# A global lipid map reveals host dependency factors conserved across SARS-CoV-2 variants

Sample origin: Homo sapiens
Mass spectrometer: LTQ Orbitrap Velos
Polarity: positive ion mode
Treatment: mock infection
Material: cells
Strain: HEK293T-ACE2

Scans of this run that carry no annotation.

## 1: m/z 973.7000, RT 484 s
346.3420 (134)
469.3611 (195)
486.4774 (63)
487.3794 (999)

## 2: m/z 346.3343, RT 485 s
81.0635 (190)
97.1306 (158)
107.0502 (177)
109.1287 (157)
111.0781 (133)
112.1528 (94)
121.0542 (366)
123.1166 (108)
135.0564 (414)
149.0740 (237)
153.1519 (109)
252.2820 (109)
253.2833 (100)
254.2994 (451)
270.2781 (147)
272.2819 (999)
310.3358 (99)
328.3096 (360)

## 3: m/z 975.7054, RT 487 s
346.4118 (140)
347.3459 (136)
348.4046 (63)
469.3510 (114)
470.3362 (194)
471.3633 (136)
487.2903 (725)
488.3667 (999)
489.3303 (787)
958.7032 (67)

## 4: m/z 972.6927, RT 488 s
345.2917 (91)
346.2365 (116)
468.3502 (191)
469.3384 (147)
486.2871 (999)
487.3176 (992)

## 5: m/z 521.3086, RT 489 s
187.1081 (120)
264.2613 (210)
265.2454 (81)
283.3450 (287)
306.1790 (65)
329.1160 (85)
354.2354 (75)
384.3508 (194)
419.2608 (119)
463.2665 (115)
481.2663 (85)
483.1078 (81)
488.7071 (80)
490.5074 (69)
502.5394 (999)
503.4164 (875)
504.3554 (444)
512.5179 (194)

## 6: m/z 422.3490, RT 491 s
125.0003 (145)
184.0743 (161)
255.2329 (999)

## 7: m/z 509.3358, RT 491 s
448.3121 (737)
466.3610 (999)
491.2907 (132)

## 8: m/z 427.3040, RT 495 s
129.1062 (96)
265.2411 (87)
269.2736 (231)
279.1151 (728)
287.1296 (120)
297.1473 (538)
321.1860 (999)
325.3347 (166)
329.2204 (69)
339.3076 (310)
353.2495 (565)
367.3057 (82)
382.4330 (114)
384.3057 (323)
395.3006 (433)
408.3339 (77)
409.3619 (172)
410.3269 (69)

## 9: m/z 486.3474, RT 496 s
304.1773 (145)
314.3337 (48)
345.3286 (999)

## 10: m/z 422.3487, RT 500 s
108.9595 (164)
125.0002 (377)
141.8612 (158)
146.0855 (164)
184.0741 (371)
194.2304 (210)
199.0691 (277)
255.2321 (999)
370.7983 (203)
409.8605 (203)

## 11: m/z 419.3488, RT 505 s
186.1195 (224)
274.1465 (306)
275.2207 (203)
287.1213 (172)
293.1745 (169)
297.2611 (179)
317.2367 (207)
343.2135 (276)
345.2519 (203)
355.3345 (441)
357.2076 (183)
359.0088 (280)
374.2434 (201)
383.2945 (999)
387.2449 (249)
388.6859 (325)
400.4361 (537)
401.4517 (895)

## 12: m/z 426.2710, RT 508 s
105.0702 (999)
106.0736 (733)
107.0768 (119)
141.0480 (45)
303.1657 (81)
331.1983 (78)

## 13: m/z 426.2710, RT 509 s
105.0614 (62)
106.1177 (58)
225.0893 (94)
226.1761 (344)
227.0568 (204)
301.1584 (105)
302.1395 (913)
303.1536 (999)
330.1477 (56)
331.2776 (86)

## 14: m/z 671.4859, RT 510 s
199.1664 (88)
227.1898 (279)
255.2948 (120)
337.2741 (143)
399.2320 (999)
459.3757 (70)
504.3749 (225)
505.3957 (78)
535.1218 (58)
556.5680 (77)
565.6850 (63)
566.3189 (227)
611.5506 (58)
613.3530 (145)
633.0811 (80)
636.2018 (58)
653.3976 (211)
654.2320 (383)

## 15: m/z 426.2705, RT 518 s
92.8842 (53)
105.0702 (999)
106.0736 (799)
107.0119 (59)
107.0770 (123)
120.9727 (59)
129.9458 (53)
181.9763 (61)
252.1519 (51)
361.1052 (55)
365.6670 (59)
377.8284 (57)
396.8834 (59)
413.4160 (59)
424.2508 (211)

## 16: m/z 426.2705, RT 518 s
105.1299 (114)
225.0816 (169)
226.1162 (332)
227.1197 (212)
301.2792 (152)
302.1761 (835)
303.1374 (999)
331.2607 (68)

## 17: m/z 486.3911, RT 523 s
145.0163 (42)
176.9924 (137)
219.7876 (43)
227.2014 (67)
322.2789 (43)
345.3263 (79)
425.2452 (45)
443.2549 (999)

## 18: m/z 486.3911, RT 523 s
345.3465 (69)
425.2194 (129)
428.2795 (868)
443.2303 (999)
468.2691 (221)
469.3290 (187)

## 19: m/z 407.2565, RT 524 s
109.0127 (115)
126.9444 (686)
164.9800 (999)
169.0178 (73)
182.9879 (334)
225.2626 (76)
240.1287 (136)
256.2524 (76)
281.2547 (103)
329.1623 (51)
366.2943 (50)
389.3828 (224)
390.2396 (218)
392.1751 (182)

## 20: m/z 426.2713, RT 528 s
105.0701 (999)
106.0734 (764)
107.0769 (131)
302.1631 (58)
303.1663 (66)
330.1961 (57)
331.1976 (67)

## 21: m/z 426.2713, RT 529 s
105.1316 (76)
106.0721 (52)
225.1312 (132)
226.1220 (313)
227.1401 (160)
301.2025 (145)
302.1835 (733)
303.1878 (999)
331.2222 (90)
366.2820 (49)
385.1465 (67)

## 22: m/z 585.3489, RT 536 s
137.9528 (186)
227.1297 (161)
295.2052 (146)
311.2496 (83)
313.1839 (353)
329.1772 (342)
371.2112 (85)
386.2108 (391)
400.1784 (54)
417.3022 (97)
418.2033 (999)
434.4008 (80)
459.0180 (61)
527.2055 (79)
547.3436 (60)
549.4648 (58)
567.4875 (462)
568.4349 (488)

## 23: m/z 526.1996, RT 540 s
184.0283 (450)
185.0539 (154)
186.0383 (45)
287.1447 (442)
325.2726 (51)
327.1684 (147)
391.2280 (999)
403.2339 (532)
423.2448 (90)
468.2302 (315)
507.4360 (367)
508.3565 (425)
509.3961 (294)

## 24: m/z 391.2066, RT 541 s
105.0523 (62)
131.1383 (38)
148.9267 (51)
235.1504 (85)
258.2906 (28)
280.1801 (30)
285.0378 (48)
313.1473 (692)
314.1505 (358)
356.2584 (49)
358.3640 (31)
374.4170 (52)
375.4311 (46)
391.2048 (999)

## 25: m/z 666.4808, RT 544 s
283.2202 (751)
648.7972 (119)
649.4471 (999)

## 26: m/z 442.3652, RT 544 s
99.0568 (53)
382.1915 (116)
401.2095 (164)
425.1640 (999)

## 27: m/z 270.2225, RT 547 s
158.1547 (14)
270.2227 (999)

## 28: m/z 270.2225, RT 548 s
110.9409 (48)
115.0881 (76)
123.1492 (49)
158.0546 (501)
197.1957 (42)
200.1295 (57)
206.2014 (79)
210.0880 (149)
212.0611 (141)
214.1295 (53)
225.9041 (212)
228.1476 (201)
234.1530 (66)
238.1396 (48)
242.0753 (85)
252.2157 (705)
253.2378 (999)

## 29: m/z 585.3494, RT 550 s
239.1150 (44)
311.2135 (154)
312.2618 (41)
372.1905 (51)
417.8543 (98)
419.1892 (104)
489.7705 (43)
527.4110 (158)
567.4717 (349)
568.3708 (999)
576.6904 (92)

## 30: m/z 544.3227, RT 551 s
184.0331 (90)
198.0316 (300)
350.3212 (135)
377.2249 (123)
381.1125 (97)
391.1759 (999)
403.2331 (117)
430.9309 (104)
437.1870 (82)
451.3021 (128)
483.7729 (317)
484.4919 (115)
486.1165 (120)
502.2198 (96)
508.4281 (160)
509.2810 (106)
526.1920 (750)
527.2635 (781)

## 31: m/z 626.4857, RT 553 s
283.2193 (516)
609.3181 (999)
609.9434 (883)

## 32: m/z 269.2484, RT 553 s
268.1142 (11)
268.2072 (227)
268.2652 (8)
268.3014 (7)
269.1174 (17)
269.1923 (11)
269.2115 (63)
269.2272 (17)
269.2486 (999)
269.2998 (8)

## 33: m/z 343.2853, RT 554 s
122.0654 (158)
211.1164 (185)
219.2116 (594)
258.7125 (177)
261.0344 (434)
281.2482 (999)
284.2674 (332)
300.1515 (310)
316.0344 (197)
343.2841 (439)

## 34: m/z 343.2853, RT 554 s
219.2353 (123)
237.1585 (711)
255.1698 (590)
281.2149 (999)
283.1428 (40)
284.2262 (54)
325.3358 (149)

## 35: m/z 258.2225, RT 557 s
257.2114 (13)
257.2678 (25)
258.0484 (12)
258.0974 (232)
258.1250 (70)
258.1696 (9)
258.2227 (999)
258.2447 (21)
258.2631 (16)
258.2731 (30)

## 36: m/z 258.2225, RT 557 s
104.0199 (75)
109.0707 (67)
160.1076 (64)
172.9590 (77)
181.2244 (85)
198.0676 (156)
199.9973 (272)
202.1723 (80)
212.0274 (142)
213.1198 (248)
217.0937 (161)
226.1916 (74)
240.1745 (999)
241.0845 (630)
251.1447 (46)
253.1794 (80)

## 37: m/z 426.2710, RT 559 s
105.0002 (381)
106.0462 (268)
120.9979 (78)
131.0276 (999)
131.9853 (812)
132.9845 (205)
198.0021 (75)
199.0219 (127)
200.0196 (140)
201.0462 (91)
208.0648 (65)
209.0758 (188)
210.0615 (215)
211.0557 (103)
226.0588 (62)
302.1338 (86)
303.1402 (119)
409.2730 (88)

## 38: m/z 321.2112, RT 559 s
105.0699 (8)
321.2112 (999)

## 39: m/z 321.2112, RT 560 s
105.1062 (151)
106.1453 (321)
120.9337 (292)
122.0632 (224)
197.1215 (540)
198.0768 (817)
211.1075 (151)
225.2848 (59)
233.1821 (65)
248.1709 (61)
251.3091 (55)
275.3147 (64)
279.2033 (75)
285.2135 (135)
300.8913 (65)
302.3045 (74)
303.3078 (999)
304.2426 (538)

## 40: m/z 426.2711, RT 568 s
105.0380 (455)
106.0356 (261)
131.0207 (999)
132.0338 (820)
133.0713 (192)
199.0599 (103)
200.1557 (148)
201.1525 (75)
209.0965 (129)
210.1417 (200)
211.1730 (152)
226.2111 (114)
227.1667 (106)
252.1573 (115)
253.1772 (78)
302.1531 (156)
303.1434 (230)
409.2373 (169)

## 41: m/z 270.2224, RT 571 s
269.1192 (6)
269.2114 (37)
269.2487 (550)
269.3022 (21)
270.0474 (22)
270.1290 (48)
270.2221 (999)
270.2511 (218)
270.2791 (45)
270.3100 (9)

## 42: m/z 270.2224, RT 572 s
82.1046 (290)
125.0588 (138)
136.1037 (118)
138.1602 (117)
156.1634 (303)
166.0718 (274)
177.1389 (211)
188.2050 (72)
190.0931 (84)
200.2097 (108)
210.0985 (74)
212.1370 (108)
226.0097 (350)
228.2254 (110)
234.2744 (205)
242.2851 (84)
252.1358 (999)
253.2326 (704)

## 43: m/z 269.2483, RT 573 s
268.1119 (7)
268.2071 (106)
268.3008 (33)
269.1186 (11)
269.1936 (8)
269.2121 (23)
269.2275 (26)
269.2485 (999)
269.3006 (14)

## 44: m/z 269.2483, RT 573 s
121.1094 (41)
135.1500 (71)
141.1610 (77)
163.1598 (123)
185.2097 (65)
196.1375 (46)
199.2178 (65)
205.2092 (94)
209.0541 (146)
210.9521 (69)
213.1685 (149)
223.1573 (49)
227.1717 (95)
233.2819 (128)
241.2220 (110)
251.2589 (999)
252.1864 (44)

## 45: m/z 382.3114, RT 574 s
218.2281 (60)
261.1683 (62)
271.2014 (86)
299.2292 (141)
300.2346 (999)
301.3257 (198)
309.2443 (59)
312.1754 (64)
322.2720 (405)
323.1531 (84)
338.2855 (91)
341.2455 (127)
346.2914 (91)
350.3381 (202)
352.4193 (120)
363.4050 (94)
364.2956 (689)
365.3384 (399)

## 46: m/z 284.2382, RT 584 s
249.2493 (5)
284.2376 (999)

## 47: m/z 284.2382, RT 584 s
138.1043 (106)
139.1511 (111)
149.1733 (54)
156.0263 (54)
163.1869 (86)
174.1372 (56)
177.1620 (120)
178.1300 (57)
182.9997 (80)
193.1890 (48)
194.0583 (63)
228.2521 (63)
237.2788 (51)
247.2359 (58)
249.1963 (554)
263.9539 (55)
266.2495 (372)
267.2698 (999)

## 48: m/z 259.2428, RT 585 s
95.0857 (32)
107.0855 (18)
109.1014 (81)
121.1014 (30)
123.1173 (55)
125.1329 (158)
133.1019 (36)
135.1173 (426)
147.1177 (19)
149.1331 (184)
161.1334 (21)
163.1488 (65)
175.1490 (45)
177.1646 (114)
189.1646 (31)
203.1804 (111)
259.2444 (999)

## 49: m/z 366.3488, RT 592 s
127.0676 (426)
130.1125 (450)
132.0553 (463)
284.1998 (999)
288.3513 (539)
308.1365 (479)

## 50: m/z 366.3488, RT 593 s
131.1216 (59)
170.1504 (69)
207.0916 (70)
212.2336 (88)
248.0794 (71)
268.2917 (80)
280.8340 (54)
283.0113 (121)
284.2240 (709)
292.3600 (120)
305.2651 (58)
307.2906 (129)
310.2943 (57)
322.2097 (71)
331.2902 (175)
338.3351 (186)
348.2957 (999)
349.3273 (539)

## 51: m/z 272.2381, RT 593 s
135.0962 (46)
141.1197 (47)
159.1039 (68)
160.1168 (91)
211.9429 (999)
226.2592 (134)
228.0435 (123)
236.2237 (87)
244.2979 (82)
254.3219 (670)
255.2426 (330)

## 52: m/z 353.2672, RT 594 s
103.1113 (22)
111.1170 (25)
111.9630 (22)
113.1241 (20)
146.0390 (24)
194.8533 (22)
240.7454 (24)
283.0487 (26)
287.1559 (23)
335.8105 (27)
353.2639 (999)

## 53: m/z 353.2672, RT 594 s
151.1931 (118)
173.0434 (124)
174.0957 (100)
219.2565 (143)
233.2064 (89)
251.2128 (78)
261.2363 (74)
265.2407 (80)
279.2048 (200)
283.3030 (79)
293.2025 (317)
294.3554 (99)
295.2518 (81)
297.0572 (143)
317.3787 (520)
325.2119 (118)
335.2679 (999)
336.2905 (189)

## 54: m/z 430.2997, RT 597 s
192.1078 (69)
283.2334 (992)
296.0716 (91)
342.0806 (57)
344.3342 (76)
348.9969 (129)
370.2785 (155)
389.3175 (75)
393.6961 (73)
395.1142 (999)
412.2519 (93)
413.3387 (122)

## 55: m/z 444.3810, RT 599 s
229.2337 (44)
277.1979 (110)
286.2024 (53)
323.3734 (159)
324.3736 (518)
325.3529 (238)
338.4019 (42)
370.3566 (200)
384.1656 (279)
385.3179 (50)
386.3228 (999)
398.2953 (95)
402.3217 (100)
403.1814 (243)
408.3224 (95)
421.2952 (42)
426.3177 (125)
427.3368 (198)

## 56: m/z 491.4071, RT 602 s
203.2173 (341)
289.2095 (254)
290.1996 (435)
311.2457 (311)
312.2942 (429)
324.1991 (411)
341.1407 (258)
370.2447 (221)
402.2440 (565)
431.1165 (237)
433.1378 (232)
435.3277 (450)
455.1726 (521)
472.8447 (396)
473.4661 (546)
474.4123 (228)
482.2006 (999)
482.9667 (183)

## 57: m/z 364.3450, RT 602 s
290.3518 (999)
345.3968 (213)
346.3927 (647)

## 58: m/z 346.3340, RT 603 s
121.0868 (60)
253.2901 (107)
254.3115 (331)
271.2977 (225)
272.3037 (999)
290.2958 (170)
328.3486 (64)

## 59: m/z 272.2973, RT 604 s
121.0885 (76)
135.0297 (121)
149.1189 (67)
158.1316 (60)
253.2534 (118)
254.2398 (999)

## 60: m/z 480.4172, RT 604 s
173.1394 (45)
279.1962 (82)
295.1526 (231)
313.1729 (999)
322.2996 (47)
336.3124 (41)
379.3242 (849)
448.3638 (59)
